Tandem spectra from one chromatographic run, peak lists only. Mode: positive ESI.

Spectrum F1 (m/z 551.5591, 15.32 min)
133.0954 434
177.0854 303
221.1868 214
265.3018 108
269.2150 117
283.2750 72
309.1511 132
313.3292 422
327.3288 999
328.2651 115
357.2518 641
358.2590 128
463.4053 239
507.3911 170

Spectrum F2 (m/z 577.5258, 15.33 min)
133.1525 324
177.1585 273
221.1558 191
239.2581 69
265.2405 90
283.2626 61
309.2464 102
327.2611 999
328.3431 114
339.2594 204
383.2224 417
384.2784 75
489.4821 161
533.5034 149

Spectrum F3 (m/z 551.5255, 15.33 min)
133.0910 401
177.1245 282
221.2492 200
265.2093 108
269.2438 86
309.1813 112
313.2867 345
327.2700 999
328.3289 129
357.2987 641
358.3051 147
463.4456 243
464.5287 74
507.4214 164

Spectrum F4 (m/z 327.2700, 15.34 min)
89.1253 658
134.0892 63
174.9547 24
177.1748 999
178.1882 88
195.0929 85
221.1715 852
239.1422 423
240.0597 71
265.2354 90
283.1615 448
284.2078 52
309.2424 337
310.2669 42

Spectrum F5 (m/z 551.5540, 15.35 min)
133.0793 428
177.1757 342
221.1908 175
265.2784 136
269.2870 108
309.2679 120
313.3123 384
314.3725 82
327.2793 999
328.3274 144
357.2692 707
358.3159 130
463.4232 253
507.4714 172

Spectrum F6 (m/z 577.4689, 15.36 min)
133.1621 316
177.1351 219
221.1786 153
239.2021 64
265.1428 72
309.2220 82
327.3093 999
328.3522 108
339.2214 234
340.2849 56
383.3158 342
384.3287 63
489.5352 134
533.4546 125

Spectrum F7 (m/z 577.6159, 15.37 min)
133.1521 356
177.1469 313
221.1835 223
239.1869 57
265.1290 96
283.2798 53
309.1988 130
327.2350 999
328.2777 135
339.3174 257
383.2705 438
384.3611 64
489.4143 193
533.5337 156

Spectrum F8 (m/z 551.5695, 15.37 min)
133.0825 426
177.2294 305
221.1430 237
265.2506 99
283.3226 70
309.2985 126
313.3193 377
327.2632 999
328.2660 124
357.2295 645
358.2184 154
463.4430 273
464.5175 63
507.4793 178

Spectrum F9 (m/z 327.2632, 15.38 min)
89.0669 226
133.0990 999
177.1607 505
178.1820 11
220.2265 13
221.1868 306
239.2885 152
265.1587 34
283.3420 115
284.2303 14
309.3328 99

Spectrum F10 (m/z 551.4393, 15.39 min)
177.1591 279
221.1946 211
239.2342 47
265.3084 86
269.3328 92
309.2714 117
313.3411 363
314.3759 64
327.2325 999
328.3545 115
357.2836 637
358.3307 119
463.4840 246
507.4103 169

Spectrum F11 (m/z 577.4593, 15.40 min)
133.1659 332
177.2019 271
221.1189 179
239.2881 46
265.1940 84
309.3167 107
327.2296 999
328.2601 104
383.2664 368
384.3121 81
489.4629 175
490.4985 32
533.4507 130
534.5234 35

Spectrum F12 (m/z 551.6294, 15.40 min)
133.0829 439
177.2225 297
221.1827 220
265.2301 109
269.3275 90
309.1974 125
313.3370 385
327.2648 999
328.2968 129
357.2289 624
358.2192 145
463.5170 218
464.4985 68
507.4909 166

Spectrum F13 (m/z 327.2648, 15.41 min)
87.1243 58
89.0352 770
178.1286 71
195.2400 97
219.2309 68
221.1877 999
222.2767 175
239.2114 892
240.1921 46
265.2910 86
283.2805 431
284.3123 51
309.3752 343
310.2781 49

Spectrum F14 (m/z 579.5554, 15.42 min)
177.1758 263
221.1928 200
265.2763 108
309.2434 122
327.3506 999
328.3658 167
339.2428 107
341.3030 222
383.2957 220
385.3706 338
489.5553 99
491.5220 126
533.5961 77
535.5201 107

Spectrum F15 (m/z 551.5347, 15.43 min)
133.1120 463
221.1275 215
239.2757 62
265.1808 107
269.3343 100
309.2719 148
313.2462 383
327.2314 999
328.2427 127
357.2097 658
358.2962 154
463.4511 253
464.5216 77
507.5099 164

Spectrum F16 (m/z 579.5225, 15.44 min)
133.1211 360
177.1348 273
221.2581 197
265.2998 105
309.2302 149
327.3042 999
328.4034 127
339.3001 133
341.3848 170
383.2926 193
385.3615 293
489.5177 78
491.5111 124
535.5602 81

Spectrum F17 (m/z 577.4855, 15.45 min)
133.1287 320
177.1266 242
239.1438 81
265.2406 88
283.2398 76
295.3450 60
309.1985 111
327.3175 999
328.2985 157
339.3429 230
383.3725 385
384.3233 60
489.4974 187
533.4410 129

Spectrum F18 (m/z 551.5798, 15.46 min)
177.1828 299
221.1618 166
265.1610 112
269.2661 88
309.3022 120
313.2853 373
314.2897 78
327.2295 999
328.3112 131
357.2066 645
358.3672 167
463.4002 219
464.5499 79
507.4950 162

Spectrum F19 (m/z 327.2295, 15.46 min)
90.1265 29
135.1364 17
177.1375 999
178.1619 42
195.2038 81
221.2075 537
222.2773 59
240.2705 43
265.0854 104
283.2934 235
284.3273 60
309.1488 181

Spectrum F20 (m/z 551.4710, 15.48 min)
133.0896 404
177.1973 299
221.2565 183
265.2226 114
269.2255 95
283.2999 82
309.2575 114
313.3119 338
327.3282 999
328.3705 105
357.2641 679
358.4012 120
463.4553 199
507.5114 183

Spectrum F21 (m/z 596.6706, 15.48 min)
309.2926 15
327.3768 36
385.4139 16
577.4167 672
578.5151 224
579.5477 999
580.5729 323

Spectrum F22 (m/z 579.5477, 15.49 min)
177.1443 262
221.1983 210
265.2838 97
309.1829 137
327.3457 999
328.3732 149
339.2607 93
341.3521 150
383.2398 174
385.3695 409
386.4716 67
489.5614 72
491.5514 157
535.6384 110

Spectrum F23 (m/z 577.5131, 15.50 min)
133.1734 306
177.1296 210
221.1742 174
239.2845 73
265.2242 84
283.2646 58
309.2570 100
327.2150 999
328.3706 128
339.3232 218
383.2635 353
384.2996 94
489.4587 167
533.4453 117

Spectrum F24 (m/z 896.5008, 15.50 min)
345.1302 96
431.2087 118
449.1724 121
517.2802 237
535.1299 150
603.1810 243
621.2341 82
689.2308 158
775.2742 147
793.2372 308
861.2408 159
862.2181 93
879.2456 999
880.2588 319

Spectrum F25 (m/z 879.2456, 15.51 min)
345.2648 127
431.2234 270
449.3019 414
517.1960 502
535.1602 308
603.3494 524
621.2466 190
689.3172 436
707.1411 119
775.2271 493
793.2309 999
794.3691 118
861.2281 591
862.3538 99

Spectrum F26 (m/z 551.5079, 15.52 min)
177.1605 282
221.2401 247
265.2809 109
283.2296 67
309.3314 115
313.2842 339
314.2365 79
327.2256 999
328.2880 135
357.2713 736
358.3272 155
463.4915 289
507.5418 192
508.5207 40

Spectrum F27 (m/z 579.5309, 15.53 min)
133.1558 365
177.2036 269
221.2074 182
297.3167 79
309.1867 101
327.2915 999
328.2856 138
339.3525 98
341.4159 229
383.4069 177
384.6542 78
385.3647 400
489.5805 78
535.5615 118

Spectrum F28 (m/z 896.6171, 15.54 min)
345.1577 92
431.2889 123
449.1301 145
517.2247 225
535.2114 170
603.1562 199
621.3365 102
689.2107 193
775.3309 125
793.1669 299
794.2903 113
861.2993 225
879.1530 999
880.2097 369

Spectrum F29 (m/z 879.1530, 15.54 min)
345.2365 317
363.0334 165
431.3123 416
449.1741 448
517.2216 727
535.3378 387
584.8208 196
603.2703 690
621.1637 374
689.2011 618
775.2638 546
793.2387 999
794.2437 290
861.2344 837

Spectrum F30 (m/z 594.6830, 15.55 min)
327.3524 38
339.3462 10
368.4375 33
383.3713 18
534.9700 11
575.5536 54
577.4477 999
578.4821 350
579.5947 233

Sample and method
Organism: Natrarchaeobius haloalkaliphilus
Acquired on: LTQ XL
Preparation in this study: Freeze-dried biomass extracted by modified Bligh-Dyer, redissolved in hexane:isopropanol:water, analysed by normal-phase HPLC-ion trap MS (LTQ XL).
This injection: setting: hypersaline lake isolate; material: archaeal biomass lipid extract
Dataset: Lipidome of archaea From Hypersaline Lakes2
Repository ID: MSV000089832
